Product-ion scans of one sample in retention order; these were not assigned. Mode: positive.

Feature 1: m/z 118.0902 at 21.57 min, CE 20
> 118.087 1.00

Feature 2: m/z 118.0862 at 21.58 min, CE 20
> 118.087 1.00

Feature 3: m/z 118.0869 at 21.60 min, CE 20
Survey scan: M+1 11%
> 118.087 1.00

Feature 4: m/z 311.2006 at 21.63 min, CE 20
> 311.200 1.00

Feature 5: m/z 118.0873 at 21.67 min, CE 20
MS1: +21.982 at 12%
> 118.088 1.00

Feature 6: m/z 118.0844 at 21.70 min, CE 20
> 118.087 1.00

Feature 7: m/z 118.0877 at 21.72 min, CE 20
> 118.088 1.00

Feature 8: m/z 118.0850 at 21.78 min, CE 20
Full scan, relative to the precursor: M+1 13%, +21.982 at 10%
> 118.087 1.00

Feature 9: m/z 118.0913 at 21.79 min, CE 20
> 118.086 1.00

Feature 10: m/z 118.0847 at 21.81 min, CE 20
> 118.087 1.00

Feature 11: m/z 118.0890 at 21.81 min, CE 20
> 118.087 1.00

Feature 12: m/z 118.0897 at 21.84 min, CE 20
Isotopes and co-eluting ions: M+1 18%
> 118.087 1.00

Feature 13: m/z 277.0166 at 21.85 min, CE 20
> 98.976 1.00

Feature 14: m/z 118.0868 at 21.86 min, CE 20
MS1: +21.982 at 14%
> 118.088 1.00

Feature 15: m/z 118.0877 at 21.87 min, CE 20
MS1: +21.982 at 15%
> 118.087 1.00

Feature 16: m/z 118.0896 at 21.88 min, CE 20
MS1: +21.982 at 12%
> 118.087 1.00

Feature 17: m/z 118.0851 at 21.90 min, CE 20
> 118.087 1.00

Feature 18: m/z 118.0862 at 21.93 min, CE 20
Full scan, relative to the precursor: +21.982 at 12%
> 118.087 1.00

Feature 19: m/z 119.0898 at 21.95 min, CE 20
> 118.088 1.00

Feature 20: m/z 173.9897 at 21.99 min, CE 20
> 118.086 1.00

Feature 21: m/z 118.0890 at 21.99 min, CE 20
> 118.087 1.00

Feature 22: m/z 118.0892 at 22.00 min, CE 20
> 118.087 1.00

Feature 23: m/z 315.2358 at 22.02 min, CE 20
> 315.233 1.00

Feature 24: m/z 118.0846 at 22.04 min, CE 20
> 118.087 1.00

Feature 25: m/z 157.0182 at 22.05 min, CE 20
> 98.976 1.00

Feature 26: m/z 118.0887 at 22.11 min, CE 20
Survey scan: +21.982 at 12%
> 118.087 1.00

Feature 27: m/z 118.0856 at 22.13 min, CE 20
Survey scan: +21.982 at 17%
> 118.087 1.00

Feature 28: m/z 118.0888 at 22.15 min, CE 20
> 118.087 1.00

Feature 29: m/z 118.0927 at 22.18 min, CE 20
> 118.087 1.00

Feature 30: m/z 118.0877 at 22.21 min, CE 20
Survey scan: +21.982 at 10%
> 118.088 1.00

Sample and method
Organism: Homo sapiens
Mass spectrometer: Bruker Impact II QqTOF
This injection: method: HILIC; SeQuant ZIC-pHILIC Column; Bruker Impact II QqTOF; clinical group: decompensated NAFLD-related cirrhosis; material: serum; chromatography: HILIC; SeQuant ZIC-pHILIC Column
Project: Cirrhosis-related metabolomics study
Accession: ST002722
